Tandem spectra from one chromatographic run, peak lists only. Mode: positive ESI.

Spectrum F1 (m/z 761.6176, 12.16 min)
87.0244 (43), 217.0279 (31), 227.0573 (100), 228.0554 (33), 276.3206 (32), 327.2556 (34), 353.0683 (31), 363.0933 (49), 417.1311 (33), 431.1047 (34), 437.4041 (35), 495.8169 (30), 523.8712 (45), 625.1537 (33), 724.2084 (32), 728.3483 (34), 757.8964 (39), 758.4061 (39)

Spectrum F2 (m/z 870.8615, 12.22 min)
159.0415 (18), 227.0605 (100), 260.9026 (11), 284.0766 (10), 295.0796 (12), 363.0970 (31), 365.1057 (14), 380.1000 (10), 431.1197 (32), 499.1387 (15), 567.1626 (21), 589.3899 (10), 635.1872 (12), 637.1873 (10), 703.1982 (12), 739.1674 (10), 786.4368 (10), 840.2579 (10)

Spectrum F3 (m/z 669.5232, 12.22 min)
134.1462 (10), 159.0424 (13), 212.2256 (8), 227.0606 (100), 241.2551 (9), 329.3967 (10), 363.1006 (15), 431.1183 (35), 448.1323 (10), 557.0699 (9), 567.1842 (11), 567.2347 (12), 569.1989 (10), 601.3415 (9), 629.6676 (13), 632.7037 (11), 665.7512 (9), 666.8455 (9)

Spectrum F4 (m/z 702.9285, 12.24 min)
91.0200 (11), 159.0383 (45), 227.0581 (100), 228.0617 (12), 295.0786 (8), 312.1376 (7), 363.0991 (22), 431.1185 (100), 433.1235 (9), 466.7540 (12), 495.5049 (8), 499.1406 (35), 567.1608 (27), 567.2122 (9), 622.3174 (7), 635.1839 (14), 663.7643 (8), 701.3318 (7)

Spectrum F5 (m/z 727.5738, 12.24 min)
159.0386 (2), 363.0999 (2), 389.0415 (2), 460.4594 (2), 497.0296 (2), 521.3934 (2), 562.0598 (2), 593.1474 (2), 683.8875 (2), 685.5228 (2), 685.6792 (2), 685.7626 (100), 686.7673 (51), 686.9006 (2), 687.7728 (13), 688.7778 (3), 703.7567 (2), 722.8130 (2)

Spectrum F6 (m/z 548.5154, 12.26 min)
189.0688 (30), 209.8633 (29), 210.2181 (39), 227.0638 (100), 268.2024 (29), 279.3296 (28), 325.2735 (29), 327.2003 (29), 380.3754 (32), 430.7635 (29), 509.2582 (29), 545.6262 (62), 545.6623 (32), 545.7626 (33), 545.8087 (38), 546.6332 (42), 546.7494 (90), 546.8539 (29)

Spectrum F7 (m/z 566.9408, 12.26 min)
91.0239 (7), 118.0898 (8), 123.9199 (8), 159.0413 (49), 227.0609 (100), 273.2686 (8), 279.3296 (9), 295.0805 (23), 320.1997 (7), 349.2924 (7), 363.1002 (80), 364.1049 (7), 431.1181 (44), 457.1516 (9), 466.7595 (7), 526.8071 (9), 563.7415 (8), 564.8763 (17)

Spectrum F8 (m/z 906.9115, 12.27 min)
159.0404 (14), 227.0601 (100), 228.0616 (6), 295.0798 (6), 363.1003 (24), 431.1161 (22), 499.1375 (10), 531.4954 (5), 567.1638 (10), 635.1860 (13), 636.1749 (8), 703.1990 (19), 771.2222 (27), 773.2249 (5), 839.2552 (13), 886.9706 (5), 904.0020 (5), 904.9947 (6)

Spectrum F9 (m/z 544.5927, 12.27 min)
122.0877 (86), 122.8961 (65), 158.0689 (74), 159.0639 (94), 182.2001 (68), 203.1960 (64), 271.1152 (100), 281.2956 (64), 318.0805 (67), 333.3676 (64), 339.1048 (62), 343.2959 (68), 379.0800 (76), 499.4647 (67), 510.5975 (62), 541.1057 (77), 542.2545 (71), 542.7618 (67)

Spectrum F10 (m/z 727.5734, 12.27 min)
163.0725 (1), 184.9752 (1), 227.0610 (4), 280.1884 (1), 363.1025 (1), 389.0379 (1), 576.9077 (2), 588.3367 (1), 685.6177 (2), 685.7629 (100), 685.9341 (2), 686.7679 (49), 687.7742 (14), 688.7686 (2), 688.8262 (2), 703.7855 (2), 725.3309 (2), 725.8382 (1)

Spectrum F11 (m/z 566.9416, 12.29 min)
159.0390 (67), 227.0593 (100), 228.0654 (10), 279.7751 (7), 288.0821 (8), 293.0992 (6), 295.0802 (43), 363.1013 (55), 365.1057 (6), 431.1200 (72), 432.1231 (8), 521.8568 (7), 525.6752 (10), 526.7296 (9), 545.6376 (6), 563.6366 (6), 564.7036 (13), 564.8835 (6)

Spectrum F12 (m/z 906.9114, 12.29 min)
159.0386 (10), 227.0587 (100), 295.0757 (8), 330.0575 (7), 363.0967 (18), 431.1182 (20), 476.4580 (8), 499.1357 (20), 635.1797 (29), 703.2011 (23), 763.8987 (8), 771.2178 (9), 825.9174 (9), 839.2467 (11), 853.9098 (7), 885.9729 (10), 903.9993 (20), 904.9933 (12)

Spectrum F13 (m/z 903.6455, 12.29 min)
159.0387 (16), 227.0600 (100), 228.0662 (17), 295.0816 (22), 363.1013 (37), 431.1192 (47), 458.0620 (11), 499.1417 (17), 567.1563 (24), 635.1871 (39), 703.1926 (18), 704.2047 (11), 771.2163 (24), 779.6960 (11), 839.2355 (12), 885.9798 (15), 887.9765 (10), 902.1043 (12)

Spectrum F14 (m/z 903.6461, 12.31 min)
159.0388 (18), 227.0589 (100), 295.0783 (18), 328.1262 (10), 363.1004 (55), 363.4227 (9), 364.1022 (13), 431.1206 (38), 499.1434 (15), 531.4907 (9), 533.5438 (8), 540.6149 (10), 567.1620 (23), 578.5389 (9), 635.1871 (32), 703.1960 (28), 771.2203 (20), 835.9186 (8)

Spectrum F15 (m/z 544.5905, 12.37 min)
135.0883 (17), 139.0562 (17), 184.9417 (14), 189.1221 (15), 227.0111 (14), 231.9838 (14), 242.2786 (24), 244.0001 (13), 270.3055 (32), 271.3114 (18), 298.3475 (66), 315.8114 (15), 326.3839 (100), 466.9659 (15), 541.5038 (16), 541.9462 (14), 542.6483 (15), 542.7781 (14)

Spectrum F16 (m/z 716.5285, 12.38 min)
159.0002 (76), 227.0033 (100), 243.1484 (38), 243.9901 (40), 252.0824 (42), 260.2651 (44), 363.0118 (61), 416.3351 (51), 424.3608 (55), 431.0085 (68), 445.0602 (40), 448.0091 (96), 469.9900 (39), 516.0120 (45), 519.1995 (45), 588.3361 (39), 690.6213 (50), 714.8300 (45)

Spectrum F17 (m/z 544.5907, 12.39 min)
72.9191 (24), 121.0186 (24), 135.0352 (31), 226.9999 (24), 242.2732 (51), 270.3090 (97), 290.3488 (26), 298.3456 (80), 299.3495 (47), 326.3815 (100), 354.4160 (25), 363.0135 (22), 413.3680 (24), 439.2727 (26), 502.1152 (25), 541.2448 (31), 541.7264 (25), 542.6088 (27)

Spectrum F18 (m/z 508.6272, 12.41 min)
135.0516 (38), 184.8842 (45), 242.2970 (47), 254.2862 (41), 256.2703 (42), 256.2976 (58), 270.3116 (68), 284.2831 (45), 330.2512 (39), 371.1576 (73), 372.1784 (38), 437.2354 (41), 439.1534 (49), 464.5157 (69), 464.5524 (42), 493.5076 (40), 506.5399 (100), 506.5708 (62)

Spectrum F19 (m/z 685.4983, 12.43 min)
136.1176 (33), 158.9615 (49), 226.9534 (100), 243.1870 (36), 257.0004 (29), 362.9260 (27), 364.9303 (26), 430.9150 (40), 449.8583 (29), 466.8427 (25), 522.6060 (25), 546.3645 (26), 556.8652 (33), 598.3994 (28), 634.8890 (26), 683.3646 (30), 683.4340 (33), 683.9688 (26)

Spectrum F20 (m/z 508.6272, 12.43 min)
226.9527 (100), 240.2604 (37), 241.8886 (48), 256.3022 (33), 323.0554 (32), 341.3583 (40), 371.1665 (49), 373.1465 (31), 391.9313 (33), 393.9430 (41), 432.9236 (34), 441.3167 (34), 464.5131 (55), 471.3551 (31), 475.8240 (39), 494.5078 (47), 505.4128 (39), 506.5714 (42)

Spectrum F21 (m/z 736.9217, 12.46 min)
158.9638 (16), 226.9525 (100), 227.9540 (10), 228.9535 (7), 294.9386 (10), 358.9542 (9), 362.9253 (19), 363.9365 (16), 399.2069 (9), 430.9142 (31), 433.9633 (7), 467.5436 (7), 494.5651 (8), 498.8998 (16), 566.8907 (8), 694.4787 (12), 702.8721 (13), 733.5272 (8)

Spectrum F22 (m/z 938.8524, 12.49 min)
158.9626 (31), 226.9505 (100), 242.9265 (11), 294.9346 (17), 362.9269 (38), 430.9173 (38), 466.5678 (12), 498.9034 (21), 499.9078 (11), 624.8459 (11), 634.8890 (12), 665.2549 (11), 702.8623 (13), 770.8631 (14), 840.8503 (11), 847.5553 (12), 934.5707 (18), 935.5660 (16)

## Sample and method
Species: Cyanobacteria
MS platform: maXis
Preparation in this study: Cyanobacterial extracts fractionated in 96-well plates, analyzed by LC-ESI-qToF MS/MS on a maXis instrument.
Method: LC-ESI-qToF MS/MS, maXis
Dataset: Cyanobacteria
